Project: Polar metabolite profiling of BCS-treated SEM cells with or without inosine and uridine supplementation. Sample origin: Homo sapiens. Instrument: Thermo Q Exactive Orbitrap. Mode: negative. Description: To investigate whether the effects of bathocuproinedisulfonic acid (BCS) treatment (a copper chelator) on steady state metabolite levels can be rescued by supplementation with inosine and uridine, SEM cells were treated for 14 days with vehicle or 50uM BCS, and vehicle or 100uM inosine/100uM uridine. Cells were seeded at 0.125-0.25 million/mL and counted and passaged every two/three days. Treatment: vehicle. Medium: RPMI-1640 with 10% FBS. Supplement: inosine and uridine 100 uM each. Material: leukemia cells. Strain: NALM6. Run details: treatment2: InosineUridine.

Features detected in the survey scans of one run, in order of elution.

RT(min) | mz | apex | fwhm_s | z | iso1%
10.81 | 259.977 | 1.7e5 | 8 | - | -
10.81 | 260.992 | 1.6e5 | 30 | - | -
10.81 | 394.992 | 1.5e5 | 15 | - | -
10.81 | 297.883 | 1.4e5 | 29 | - | -
10.81 | 229.987 | 1.2e5 | 13 | - | -
10.81 | 467.085 | 1.2e5 | 45 | - | -
10.81 | 546.986 | 1.1e5 | 22 | - | -
10.81 | 201.005 | 1.1e5 | 28 | - | -
10.81 | 193.008 | 9.9e4 | 41 | - | -
10.81 | 420.010 | 9.3e4 | 11 | - | -
10.81 | 181.026 | 9.2e4 | 76 | - | -
10.81 | 305.986 | 7.7e4 | 12 | - | -
10.81 | 136.966 | 6.4e4 | 13 | - | -
10.83 | 71.014 | 3.4e5 | 14 | - | -
10.83 | 365.035 | 3.1e5 | 19 | - | -
10.83 | 482.047 | 3.0e5 | 11 | - | -
10.83 | 168.982 | 2.8e5 | 13 | - | -
10.83 | 744.086 | 2.3e5 | 19 | 1 | 24
10.83 | 421.007 | 2.2e5 | 15 | - | -
10.83 | 580.956 | 1.3e5 | 15 | - | -
10.83 | 295.067 | 1.1e5 | 28 | - | -
10.83 | 257.030 | 1.1e5 | 28 | - | -
10.83 | 145.052 | 8.5e4 | 12 | - | -
10.83 | 102.020 | 7.4e4 | 9 | - | -
10.83 | 164.029 | 7.1e4 | 9 | - | -
10.83 | 273.061 | 6.7e4 | 9 | - | -
10.84 | 426.069 | 1.3e6 | 40 | - | -
10.84 | 483.043 | 1.2e6 | 12 | 1 | 16
10.84 | 96.960 | 7.7e5 | 16 | - | -
10.84 | 495.043 | 5.1e5 | 15 | - | -
10.84 | 440.998 | 3.1e5 | 14 | - | -
10.84 | 337.022 | 1.9e5 | 16 | - | -
10.84 | 407.063 | 1.8e5 | 34 | - | -
10.84 | 522.078 | 1.3e5 | 12 | - | -
10.84 | 205.036 | 1.2e5 | 12 | - | -
10.84 | 527.069 | 9.6e4 | 7 | - | -
10.84 | 929.303 | 7.3e4 | 7 | - | -
10.84 | 365.073 | 6.9e4 | 18 | - | -
10.84 | 181.993 | 5.4e4 | 5 | - | -
10.86 | 285.025 | 3.7e5 | 16 | - | -
10.86 | 288.976 | 1.7e5 | 37 | - | -
10.86 | 362.084 | 1.4e5 | 11 | - | -
10.86 | 254.979 | 1.2e5 | 32 | - | -
10.86 | 135.042 | 1.1e5 | 11 | - | -
10.86 | 326.188 | 1.0e5 | 23 | - | -
10.86 | 555.065 | 9.6e4 | 26 | - | -
10.86 | 184.980 | 8.6e4 | 20 | - | -
10.88 | 87.009 | 1.0e6 | 19 | - | -
10.88 | 393.048 | 3.4e5 | 21 | - | -
10.88 | 439.034 | 3.4e5 | 12 | - | -
10.88 | 312.008 | 3.0e5 | 29 | - | -
10.88 | 193.036 | 2.6e5 | 19 | - | -
10.88 | 417.052 | 1.6e5 | 9 | - | -
10.88 | 156.014 | 1.1e5 | 61 | - | -
10.88 | 494.047 | 1.1e5 | 23 | - | -
10.88 | 484.062 | 9.8e4 | 8 | - | -
10.88 | 171.989 | 9.5e4 | 12 | - | -
10.88 | 155.019 | 7.9e4 | 12 | - | -
10.88 | 379.965 | 6.5e4 | 7 | - | -
10.88 | 156.003 | 6.3e4 | 29 | - | -
10.88 | 469.083 | 5.6e4 | 15 | - | -
10.88 | 99.020 | 5.4e4 | 11 | - | -
10.90 | 279.036 | 1.3e6 | 14 | 1 | 9
10.90 | 75.009 | 7.5e5 | 13 | - | -
10.90 | 409.099 | 6.8e5 | 21 | 1 | 20
10.90 | 426.057 | 5.4e5 | 11 | - | -
10.90 | 485.059 | 4.4e5 | 11 | - | -
10.90 | 425.072 | 3.8e5 | 26 | - | -
10.90 | 371.538 | 2.4e5 | 9 | - | -
10.90 | 305.051 | 2.0e5 | 25 | - | -
10.90 | 353.053 | 1.8e5 | 13 | - | -
10.90 | 406.044 | 1.7e5 | 15 | - | -
10.90 | 283.067 | 1.4e5 | 15 | - | -
10.90 | 443.013 | 1.2e5 | 12 | - | -
10.90 | 238.008 | 8.7e4 | 28 | - | -
10.90 | 454.091 | 7.2e4 | 13 | - | -
10.90 | 139.016 | 6.7e4 | 22 | - | -
10.92 | 313.004 | 1.0e6 | 31 | - | -
10.92 | 408.059 | 5.2e5 | 26 | 1 | 17
10.92 | 100.988 | 4.7e5 | 15 | - | -
10.92 | 390.982 | 1.8e5 | 35 | - | -
10.94 | 365.017 | 5.3e5 | 13 | - | -
10.94 | 439.018 | 2.2e5 | 39 | - | -
10.94 | 247.007 | 2.1e5 | 13 | - | -
10.94 | 497.059 | 1.8e5 | 12 | - | -
10.94 | 441.050 | 1.5e5 | 13 | - | -
10.94 | 318.992 | 1.1e5 | 13 | - | -
10.94 | 451.054 | 7.6e4 | 8 | - | -
10.94 | 151.982 | 6.8e4 | 20 | - | -
10.94 | 433.062 | 6.7e4 | 14 | - | -
10.96 | 96.960 | 9.5e5 | 7 | - | -
10.96 | 135.027 | 2.2e5 | 6 | - | -
10.96 | 340.982 | 1.6e5 | 13 | - | -
10.96 | 364.021 | 1.3e5 | 13 | - | -
10.96 | 392.053 | 9.3e4 | 28 | - | -
10.96 | 165.034 | 8.9e4 | 8 | - | -
10.96 | 189.022 | 8.8e4 | 29 | - | -
10.96 | 115.041 | 8.1e4 | 51 | - | -
10.96 | 236.998 | 8.0e4 | 9 | - | -
10.96 | 318.979 | 7.8e4 | 11 | - | -
